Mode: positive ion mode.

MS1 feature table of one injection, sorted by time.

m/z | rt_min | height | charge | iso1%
255.945 | 5.96 | 9.1e3 | - | -
261.140 | 5.96 | 4.5e3 | - | -
566.276 | 5.96 | 3.1e3 | - | -
528.306 | 5.97 | 4.1e3 | 1 | 28
246.626 | 5.97 | 3.8e3 | - | -
790.556 | 5.97 | 3.4e3 | - | -
255.134 | 5.98 | 3.7e3 | - | -
570.284 | 5.98 | 3.2e3 | 1 | 32
303.648 | 5.98 | 1.3e4 | 2 | 35
516.241 | 5.99 | 9.3e3 | 1 | 23
476.288 | 5.99 | 3.2e3 | - | -
473.198 | 5.99 | 1.6e4 | 1 | 21
500.273 | 5.99 | 1.2e4 | - | -
337.273 | 5.99 | 9.2e3 | 1 | 27
590.318 | 5.99 | 7.8e3 | 1 | 33
497.197 | 5.99 | 7.5e3 | - | -
524.275 | 5.99 | 6.6e3 | - | -
270.622 | 5.99 | 6.1e3 | - | -
540.242 | 5.99 | 5.4e3 | - | -
325.322 | 5.99 | 3.2e3 | - | -
258.626 | 6.00 | 1.2e4 | - | -
457.400 | 6.00 | 1.1e4 | 1 | 28
479.185 | 6.00 | 9.5e3 | - | -
361.272 | 6.00 | 5.5e3 | - | -
455.189 | 6.00 | 4.7e3 | - | -
484.277 | 6.01 | 3.4e3 | 1 | 30
188.918 | 6.01 | 1.2e4 | - | -
318.877 | 6.01 | 1.0e4 | - | -
151.035 | 6.01 | 7.6e3 | - | -
319.196 | 6.01 | 5.8e3 | - | -
231.904 | 6.01 | 4.8e3 | - | -
273.959 | 6.01 | 4.5e3 | - | -
77.037 | 6.01 | 3.5e3 | - | -
100.110 | 6.01 | 3.0e3 | - | -
271.660 | 6.02 | 1.7e4 | 2 | 37
621.284 | 6.02 | 1.2e4 | - | -
558.293 | 6.02 | 8.3e3 | - | -
659.249 | 6.02 | 6.5e3 | 1 | 31
627.294 | 6.02 | 5.5e3 | - | -
505.792 | 6.02 | 3.7e3 | 2 | 56
537.253 | 6.02 | 3.1e3 | - | -
308.622 | 6.02 | 3.1e3 | 2 | 40
582.294 | 6.02 | 3.0e3 | - | -
321.623 | 6.02 | 1.5e4 | 1 | 12
603.292 | 6.02 | 1.1e4 | - | -
520.752 | 6.02 | 9.8e3 | - | -
330.126 | 6.02 | 9.0e3 | 2 | 42
539.315 | 6.02 | 7.8e3 | 2 | 69
643.278 | 6.02 | 7.2e3 | 1 | 31
628.291 | 6.02 | 6.9e3 | 1 | 31
327.075 | 6.02 | 6.1e3 | - | -
483.244 | 6.02 | 6.0e3 | - | -
322.131 | 6.02 | 6.0e3 | 2 | 30
313.635 | 6.02 | 5.7e3 | 2 | 50
588.311 | 6.02 | 5.0e3 | 1 | 31
283.657 | 6.02 | 4.1e3 | - | -
551.309 | 6.02 | 3.8e3 | - | -
333.622 | 6.03 | 3.7e3 | - | -
281.642 | 6.03 | 3.0e3 | - | -
436.286 | 6.04 | 1.9e4 | 1 | 21
272.933 | 6.05 | 5.9e3 | - | -
255.134 | 6.05 | 4.2e3 | - | -
399.766 | 6.06 | 4.0e3 | - | -
289.153 | 6.07 | 3.3e3 | - | -
330.336 | 6.08 | 1.5e4 | 1 | 20
237.002 | 6.08 | 4.3e3 | - | -
255.942 | 6.09 | 8.9e3 | - | -
386.326 | 6.09 | 7.2e3 | 1 | 27
448.339 | 6.09 | 4.5e3 | - | -
126.991 | 6.10 | 4.0e3 | - | -
218.151 | 6.10 | 3.4e3 | - | -
266.247 | 6.10 | 3.2e3 | - | -
559.226 | 6.10 | 3.0e3 | - | -
246.125 | 6.10 | 1.8e4 | - | -
255.131 | 6.10 | 5.1e3 | - | -
255.945 | 6.11 | 8.7e3 | - | -
272.936 | 6.11 | 5.8e3 | - | -
466.290 | 6.11 | 5.0e3 | - | -
229.143 | 6.11 | 3.8e3 | - | -
235.169 | 6.12 | 8.5e3 | - | -
229.139 | 6.12 | 3.9e3 | - | -
125.087 | 6.12 | 3.8e3 | - | -
273.646 | 6.13 | 6.8e3 | - | -
298.346 | 6.13 | 3.6e3 | - | -
528.308 | 6.13 | 7.4e3 | 1 | 25
365.138 | 6.14 | 4.1e3 | - | -
369.351 | 6.14 | 1.0e4 | - | -
530.320 | 6.14 | 3.7e3 | 1 | 37
452.278 | 6.15 | 6.7e3 | 1 | 23
603.529 | 6.15 | 3.6e3 | - | -
449.199 | 6.15 | 3.3e3 | - | -
570.354 | 6.15 | 1.3e4 | 1 | 31
546.353 | 6.15 | 5.6e3 | - | -
73.532 | 6.15 | 4.2e3 | - | -
304.655 | 6.15 | 3.9e3 | 2 | 54
246.129 | 6.16 | 1.8e4 | - | -
452.273 | 6.16 | 5.9e3 | 1 | 26
342.307 | 6.16 | 2.9e3 | - | -
462.297 | 6.16 | 2.0e4 | 1 | 23
279.233 | 6.16 | 8.6e3 | - | -
